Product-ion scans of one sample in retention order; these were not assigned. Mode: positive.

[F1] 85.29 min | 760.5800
"m/z","Relative"
"184.000","100"
"281.074","12"
"282.072","7"
"283.052","8"
"341.064","2"
"355.111","3"
"357.105","3"
"429.104","7"
"430.142","3"
"431.232","9"
"503.119","4"
"504.160","4"
"505.195","16"
"506.240","5"
"520.563","2"
"547.362","2"
"606.688","3"
"619.659","8"
"700.617","9"
"701.460","4"
"702.419","4"
"724.735","2"
"741.815","6"
"742.741","24"
"743.662","11"

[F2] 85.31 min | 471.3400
"m/z","Relative"
"100.121","10"
"197.209","18"
"207.148","10"
"209.066","18"
"211.136","12"
"215.039","10"
"237.235","15"
"251.212","10"
"253.187","15"
"267.215","14"
"269.095","15"
"270.198","29"
"271.277","43"
"281.221","21"
"283.092","32"
"297.370","12"
"309.154","9"
"323.248","10"
"325.193","18"
"329.301","11"
"330.243","16"
"331.255","26"
"335.165","10"
"339.205","20"
"341.189","26"
"355.338","12"
"359.307","14"
"367.283","11"
"372.150","14"
"383.308","24"
"397.298","26"
"411.211","36"
"413.323","33"
"435.315","19"
"453.383","100"
"454.260","68"

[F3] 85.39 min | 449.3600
"m/z","Relative"
"86.091","9"
"99.103","22"
"101.125","3"
"123.103","6"
"141.063","80"
"142.095","62"
"143.120","19"
"148.974","4"
"150.051","4"
"150.983","3"
"165.147","3"
"205.175","3"
"207.191","3"
"289.099","40"
"290.133","100"
"291.137","82"
"307.105","8"
"308.153","25"
"309.206","34"
"335.170","5"
"347.393","4"
"349.247","5"
"361.390","9"
"375.304","4"
"387.425","4"
"389.393","31"
"391.378","11"
"393.258","4"
"403.246","8"
"405.415","4"
"407.375","4"
"413.369","13"
"431.310","81"
"432.305","15"
"433.118","12"
"449.366","44"

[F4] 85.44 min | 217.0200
"m/z","Relative"
"109.122","2"
"113.080","2"
"115.143","4"
"116.049","3"
"117.012","2"
"129.038","11"
"131.086","3"
"132.938","8"
"135.153","6"
"141.091","4"
"143.167","7"
"144.975","5"
"147.134","20"
"155.026","60"
"155.986","2"
"157.022","87"
"157.990","30"
"158.839","7"
"160.177","2"
"161.101","18"
"161.935","3"
"171.180","3"
"172.171","2"
"173.033","75"
"173.927","7"
"175.057","20"
"175.990","46"
"182.923","4"
"185.069","12"
"189.141","11"
"199.123","100"

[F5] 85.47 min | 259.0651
"m/z","Relative"
"95.125","5"
"124.022","5"
"135.174","3"
"139.054","9"
"147.053","11"
"153.122","8"
"157.050","16"
"158.974","3"
"161.159","4"
"163.152","14"
"171.159","4"
"173.198","7"
"175.136","21"
"179.116","4"
"184.090","3"
"185.109","19"
"189.989","3"
"193.209","3"
"197.102","3"
"198.178","4"
"199.125","44"
"200.081","10"
"201.193","3"
"203.248","10"
"211.049","4"
"213.227","10"
"214.208","5"
"215.166","15"
"215.905","3"
"217.058","75"
"225.099","4"
"227.260","18"
"231.188","20"
"241.187","100"
"242.137","33"
"250.165","10"

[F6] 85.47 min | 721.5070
"m/z","Relative"
"100.112","3"
"123.042","3"
"125.000","3"
"126.937","2"
"184.073","100"
"185.077","11"
"255.121","3"
"261.865","3"
"312.258","3"
"456.761","3"
"611.058","2"
"615.255","3"
"646.143","3"
"695.011","3"

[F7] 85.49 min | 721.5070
"m/z","Relative"
"184.044","56"
"185.035","12"
"295.175","15"
"308.982","11"
"385.324","16"
"423.350","12"
"477.291","13"
"489.338","10"
"517.471","14"
"533.447","12"
"547.582","15"
"559.380","10"
"575.476","9"
"580.849","9"
"589.416","14"
"591.511","35"
"597.568","28"
"603.454","16"
"605.614","9"
"607.340","13"
"621.574","10"
"622.747","11"
"633.534","23"
"643.510","15"
"647.481","20"
"659.580","12"
"661.481","67"
"663.497","24"
"675.615","12"
"676.768","11"
"677.594","18"
"685.555","15"
"686.608","10"
"687.733","13"
"702.624","18"
"703.526","100"

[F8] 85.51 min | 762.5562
"m/z","Relative"
"183.993","38"
"185.007","3"
"577.617","3"
"607.453","6"
"621.591","2"
"663.478","100"
"664.382","2"
"702.480","4"
"744.657","8"
"745.691","3"

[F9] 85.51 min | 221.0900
"m/z","Relative"
"102.953","1"
"104.968","3"
"116.968","2"
"118.984","33"
"133.000","2"
"136.994","1"
"160.927","2"
"161.031","29"
"179.042","9"
"221.088","100"

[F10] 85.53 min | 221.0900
"m/z","Relative"
"69.053","2"
"111.109","4"
"119.002","6"
"120.971","7"
"123.062","4"
"125.051","7"
"137.128","6"
"147.010","3"
"149.159","5"
"151.156","5"
"161.053","36"
"162.056","4"
"163.139","18"
"164.062","5"
"165.099","11"
"175.128","20"
"177.108","14"
"179.081","16"
"179.973","3"
"189.107","9"
"193.091","7"
"203.195","100"
"204.157","6"

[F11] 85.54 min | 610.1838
"m/z","Relative"
"100.112","7"
"149.045","46"
"167.055","12"
"221.084","55"
"225.043","6"
"239.095","28"
"255.232","4"
"266.999","15"
"268.979","6"
"281.052","30"
"283.264","26"
"285.010","100"
"299.062","39"
"311.294","5"
"326.967","3"
"339.038","2"
"344.977","14"
"355.070","93"
"359.027","3"
"400.985","30"
"415.036","7"
"418.996","18"

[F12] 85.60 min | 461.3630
"m/z","Relative"
"94.918","3"
"99.117","3"
"100.112","6"
"123.042","3"
"137.058","3"
"149.023","100"
"167.035","2"
"181.083","3"
"193.230","2"
"195.099","4"
"209.119","2"
"228.770","3"
"255.120","12"
"255.157","2"
"269.134","4"
"329.160","5"
"343.939","2"
"373.348","3"
"387.171","8"
"422.445","2"
"425.388","2"
"461.358","19"

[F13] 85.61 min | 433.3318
"m/z","Relative"
"98.984","100"
"149.024","42"
"208.953","11"
"210.951","17"

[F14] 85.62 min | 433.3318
"m/z","Relative"
"85.094","33"
"99.102","15"
"127.053","59"
"141.060","65"
"148.957","16"
"167.059","2"
"208.906","5"
"210.898","8"
"239.145","2"
"275.094","100"
"289.138","88"
"293.134","27"
"307.134","23"
"318.941","9"
"320.927","50"
"321.967","5"
"322.917","42"
"345.235","4"
"373.208","4"
"375.239","6"
"414.500","3"
"415.334","22"
"416.271","8"
"433.333","14"

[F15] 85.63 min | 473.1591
"m/z","Relative"
"100.113","5"
"103.076","11"
"116.968","16"
"123.042","5"
"181.083","5"
"184.987","2"
"193.083","3"
"195.036","100"
"211.094","3"
"217.019","3"
"237.083","37"
"253.080","2"
"255.120","6"
"267.120","9"
"281.133","3"
"296.942","10"
"313.163","4"
"325.167","4"
"326.972","2"
"341.159","4"
"354.290","2"
"361.157","11"
"405.937","2"
"417.219","17"

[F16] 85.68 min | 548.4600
"m/z","Relative"
"195.186","5"
"267.204","5"
"268.143","7"
"305.159","9"
"306.176","17"
"312.385","5"
"378.706","5"
"413.205","5"
"416.687","8"
"418.271","19"
"431.312","6"
"433.203","5"
"435.412","5"
"447.516","9"
"448.512","14"
"449.467","34"
"460.475","6"
"461.370","7"
"474.283","5"
"475.546","18"
"486.473","11"
"487.754","5"
"488.437","25"
"489.289","29"
"490.323","22"
"491.172","14"
"492.500","8"
"493.341","10"
"495.130","6"
"502.565","13"
"504.478","9"
"512.404","13"
"513.457","10"
"516.298","5"
"530.392","100"
"531.382","44"

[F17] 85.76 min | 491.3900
"m/z","Relative"
"165.075","3"
"247.102","3"
"255.166","6"
"263.164","4"
"289.137","3"
"293.073","3"
"321.219","3"
"329.257","8"
"333.247","7"
"335.390","3"
"337.309","3"
"359.329","3"
"361.392","4"
"363.322","3"
"377.392","4"
"379.278","5"
"387.295","3"
"389.371","3"
"391.400","7"
"392.372","7"
"403.287","20"
"417.315","9"
"419.360","5"
"431.387","28"
"432.399","4"
"433.423","14"
"434.333","4"
"435.271","14"
"445.424","7"
"447.429","6"
"450.044","7"
"455.286","13"
"459.377","3"
"473.399","100"
"474.232","12"
"483.084","7"

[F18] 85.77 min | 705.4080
"m/z","Relative"
"94.993","3"
"100.112","5"
"120.031","4"
"123.041","6"
"125.032","3"
"137.055","5"
"141.111","4"
"181.084","5"
"184.074","81"
"190.015","4"
"211.095","6"
"238.079","4"
"249.202","4"
"255.126","7"
"259.065","100"
"279.855","4"
"292.869","5"
"295.146","4"
"308.382","4"
"370.718","4"
"389.799","4"
"406.808","5"
"453.220","9"
"469.330","18"
"554.951","4"
"579.354","8"

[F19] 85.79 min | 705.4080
"m/z","Relative"
"184.021","9"
"259.018","60"
"369.222","2"
"469.363","100"
"470.115","2"
"531.559","3"
"559.518","2"
"564.401","4"
"573.489","3"
"579.520","8"
"605.569","3"
"631.571","5"
"643.784","2"
"645.592","9"
"647.432","4"
"669.652","2"
"673.505","2"
"686.866","5"
"687.707","21"
"688.736","4"

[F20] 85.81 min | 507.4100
"m/z","Relative"
"193.181","4"
"195.026","3"
"225.125","5"
"237.138","4"
"253.077","3"
"277.223","3"
"305.205","4"
"313.203","5"
"321.220","4"
"335.345","6"
"345.295","4"
"349.212","4"
"375.236","4"
"377.313","7"
"389.389","3"
"393.400","3"
"405.490","4"
"407.331","4"
"419.370","10"
"431.374","5"
"433.363","9"
"434.208","3"
"445.377","4"
"447.261","38"
"448.342","11"
"449.264","16"
"450.067","29"
"451.203","3"
"461.412","17"
"462.360","52"
"463.268","7"
"465.420","4"
"471.479","16"
"489.450","100"
"490.498","14"
"491.413","3"

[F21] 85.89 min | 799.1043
"m/z","Relative"
"95.086","9"
"95.110","6"
"105.948","8"
"111.942","6"
"118.051","6"
"121.987","5"
"141.121","7"
"143.040","6"
"146.982","30"
"184.073","100"
"185.077","8"
"207.766","5"
"225.870","6"
"236.014","7"
"237.972","6"
"290.850","6"
"290.879","6"
"314.928","10"
"333.097","6"
"351.039","7"
"354.269","6"
"428.073","8"
"429.067","37"
"526.556","7"
"537.618","6"
"553.498","7"
"593.591","13"
"606.186","8"
"657.518","7"
"739.561","17"
"755.505","8"

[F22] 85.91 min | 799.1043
"m/z","Relative"
"184.100","14"
"429.145","8"
"457.347","4"
"517.390","4"
"525.420","5"
"547.434","5"
"555.380","7"
"572.641","4"
"586.842","5"
"605.307","5"
"615.024","5"
"615.711","4"
"616.865","6"
"637.474","6"
"657.700","15"
"668.257","6"
"669.552","8"
"682.553","6"
"683.591","6"
"685.692","4"
"699.401","5"
"711.691","6"
"725.689","5"
"736.724","4"
"737.792","6"
"738.704","11"
"739.648","100"
"740.679","52"
"741.613","10"
"755.139","9"
"755.829","17"
"756.783","13"
"762.909","7"
"780.785","40"
"781.755","45"
"782.678","13"

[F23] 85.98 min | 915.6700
"m/z","Relative"
"469.305","100"
"470.157","3"
"785.727","3"
"841.453","3"
"855.613","7"
"857.469","4"
"880.077","2"
"897.183","7"
"897.922","11"
"898.828","2"

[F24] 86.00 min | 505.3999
"m/z","Relative"
"111.137","5"
"179.099","4"
"181.112","6"
"269.197","5"
"281.117","4"
"283.110","6"
"297.324","7"
"319.304","6"
"323.147","10"
"343.341","9"
"370.163","5"
"375.381","7"
"377.377","6"
"385.261","7"
"391.290","5"
"403.369","8"
"405.308","21"
"416.333","5"
"417.412","12"
"423.446","8"
"429.239","10"
"431.232","18"
"441.415","7"
"443.504","5"
"445.359","35"
"446.255","5"
"447.087","24"
"448.069","5"
"459.327","5"
"460.413","5"
"463.212","5"
"471.388","6"
"487.337","100"
"488.279","24"
"489.052","10"
"496.910","17"

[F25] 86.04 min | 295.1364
"m/z","Relative"
"97.102","2"
"122.994","5"
"125.129","3"
"135.073","2"
"137.083","3"
"149.055","7"
"165.121","3"
"177.141","5"
"179.130","4"
"183.129","2"
"207.107","3"
"217.111","2"
"219.255","2"
"221.197","4"
"235.117","13"
"236.096","3"
"237.045","100"
"238.066","3"
"239.181","3"
"249.170","7"
"253.136","6"
"259.285","9"
"263.247","4"
"267.311","3"
"276.287","3"
"277.186","81"
"278.282","2"

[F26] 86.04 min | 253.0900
"m/z","Relative"
"95.086","4"
"100.112","7"
"108.927","85"
"109.102","5"
"116.968","9"
"121.102","3"
"123.081","5"
"125.096","2"
"126.937","17"
"132.963","27"
"137.096","2"
"149.133","4"
"150.974","6"
"168.984","100"
"177.127","3"
"179.068","5"
"193.021","3"
"193.160","2"
"195.036","7"
"195.101","5"
"197.117","2"
"211.031","21"
"211.154","3"
"235.131","3"
"235.167","3"
"235.204","3"

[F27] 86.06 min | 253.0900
"m/z","Relative"
"111.132","2"
"123.095","3"
"165.170","3"
"168.961","6"
"175.044","3"
"177.037","3"
"179.121","5"
"181.146","3"
"193.129","13"
"195.102","21"
"196.122","3"
"197.117","4"
"207.129","4"
"211.011","100"
"217.229","14"
"235.118","58"
"235.953","2"

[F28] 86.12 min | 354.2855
"m/z","Relative"
"103.046","100"
"175.051","69"
"337.256","30"

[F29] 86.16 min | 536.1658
"m/z","Relative"
"100.112","4"
"147.066","5"
"149.045","61"
"167.055","17"
"221.084","12"
"223.064","8"
"225.043","8"
"239.095","7"
"281.051","72"
"283.029","3"
"299.062","100"
"320.920","4"
"326.966","8"
"341.018","8"
"344.977","35"
"355.069","3"
"358.845","5"
"359.028","12"
"415.037","19"
"417.857","12"
"476.872","2"

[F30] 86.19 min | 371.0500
"m/z","Relative"
"106.086","2"
"116.968","15"
"159.015","3"
"192.898","2"
"195.036","100"
"268.950","8"
"310.997","10"
"329.008","11"
"353.044","4"
"371.055","5"

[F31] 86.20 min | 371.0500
"m/z","Relative"
"110.969","6"
"123.058","4"
"128.989","28"
"146.971","27"
"181.149","3"
"182.981","4"
"195.006","23"
"209.073","4"
"223.206","3"
"239.183","3"
"241.079","29"
"253.260","3"
"255.122","5"
"259.118","94"
"265.172","3"
"268.212","11"
"269.057","5"
"271.151","3"
"283.110","7"
"286.988","4"
"295.076","9"
"296.312","3"
"297.240","4"
"309.331","5"
"310.938","18"
"313.197","9"
"325.222","6"
"326.185","3"
"327.812","3"
"328.987","100"
"329.985","5"
"335.333","3"
"352.341","8"
"353.181","53"
"354.315","10"
"355.151","66"

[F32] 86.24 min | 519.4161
"m/z","Relative"
"139.110","4"
"181.129","7"
"195.104","7"
"253.143","7"
"255.008","11"
"281.116","5"
"283.255","5"
"313.238","11"
"319.247","5"
"325.247","7"
"327.294","4"
"357.218","4"
"363.377","5"
"371.348","6"
"373.182","6"
"387.306","10"
"389.311","7"
"403.321","6"
"405.325","4"
"419.373","7"
"420.431","5"
"431.445","8"
"445.351","16"
"459.411","31"
"460.493","9"
"461.373","20"
"473.451","15"
"474.377","7"
"475.456","8"
"483.446","10"
"484.319","6"
"487.376","5"
"500.578","5"
"501.457","100"
"502.375","21"
"503.143","10"

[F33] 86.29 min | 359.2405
"m/z","Relative"
"106.967","7"
"111.143","6"
"123.085","18"
"137.140","11"
"153.078","7"
"177.222","8"
"179.113","12"
"185.054","6"
"193.152","7"
"197.115","24"
"199.076","9"
"207.139","9"
"211.205","11"
"213.086","17"
"217.174","11"
"233.253","8"
"239.271","7"
"241.132","11"
"255.181","16"
"256.264","8"
"264.225","7"
"267.229","7"
"271.227","32"
"285.277","22"
"299.170","47"
"301.375","13"
"303.256","12"
"313.197","7"
"314.230","9"
"315.262","10"
"316.302","14"
"317.210","15"
"323.308","17"
"331.331","15"
"341.242","100"
"342.197","60"

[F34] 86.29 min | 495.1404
"m/z","Relative"
"259.065","100"
"327.079","3"
"383.141","13"
"439.204","25"

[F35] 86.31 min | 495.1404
"m/z","Relative"
"259.017","100"
"435.285","4"
"439.218","28"
"476.400","3"
"477.359","9"

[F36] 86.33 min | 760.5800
"m/z","Relative"
"183.981","100"
"185.027","2"
"280.955","16"
"281.934","5"
"282.954","8"
"341.026","2"
"392.334","3"
"429.070","5"
"430.143","5"
"431.088","11"
"503.028","6"
"504.090","5"
"505.099","15"
"506.169","4"
"606.589","3"
"619.673","6"
"630.355","2"
"672.621","2"
"698.666","2"
"700.562","7"
"701.999","3"
"703.000","2"
"714.675","2"
"725.756","3"
"741.854","4"
"742.724","30"
"743.622","9"

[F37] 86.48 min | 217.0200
"m/z","Relative"
"89.008","2"
"107.069","5"
"115.106","4"
"125.044","8"
"129.168","7"
"139.094","4"
"143.138","7"
"145.018","4"
"147.138","9"
"155.042","38"
"157.126","67"
"157.975","22"
"159.059","9"
"161.134","6"
"173.089","70"
"174.008","14"
"175.091","30"
"175.914","62"
"183.032","9"
"185.134","14"
"189.178","13"
"198.197","4"
"199.167","100"
"200.225","5"

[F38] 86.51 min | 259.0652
"m/z","Relative"
"107.088","5"
"119.051","3"
"120.966","3"
"131.961","3"
"141.160","4"
"147.130","12"
"149.086","4"
"152.085","3"
"155.113","8"
"156.963","33"
"160.934","4"
"163.145","6"
"172.935","7"
"175.108","22"
"177.069","3"
"182.166","3"
"183.167","2"
"185.194","12"
"187.171","5"
"193.172","7"
"199.144","40"
"199.999","12"
"201.088","15"
"202.018","3"
"203.142","23"
"211.081","4"
"213.112","13"
"217.020","98"
"224.146","2"
"227.224","6"
"231.267","2"
"240.202","7"
"241.161","100"
"242.144","52"
"242.757","6"

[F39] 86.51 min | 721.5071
"m/z","Relative"
"123.042","3"
"137.058","2"
"139.074","2"
"166.924","2"
"171.817","2"
"181.083","4"
"184.073","100"
"185.077","13"
"195.099","3"
"218.164","2"
"373.701","2"
"384.422","2"
"429.713","2"
"472.546","2"
"494.776","3"
"511.899","2"
"533.388","3"
"587.178","3"
"662.872","3"

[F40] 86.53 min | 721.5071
"m/z","Relative"
"184.099","35"
"185.092","9"
"341.170","8"
"379.142","8"
"437.260","9"
"439.289","8"
"463.278","9"
"469.429","10"
"471.399","9"
"473.383","7"
"475.351","8"
"501.420","8"
"513.415","9"
"517.352","14"
"529.454","10"
"531.383","14"
"547.322","8"
"559.463","10"
"563.497","7"
"579.157","8"
"591.382","10"
"597.593","9"
"603.473","11"
"605.465","9"
"623.553","12"
"631.761","9"
"633.472","17"
"647.430","11"
"659.676","9"
"661.573","54"
"663.253","32"
"664.636","13"
"678.892","7"
"685.623","12"
"703.537","100"
"704.494","16"

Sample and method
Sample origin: Mus musculus
Instrument: LTQ Orbitrap Velos
Sample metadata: method: lipidomics LC-MS/MS positive mode, LTQ Orbitrap Velos; material: lung; time: 4 days
Data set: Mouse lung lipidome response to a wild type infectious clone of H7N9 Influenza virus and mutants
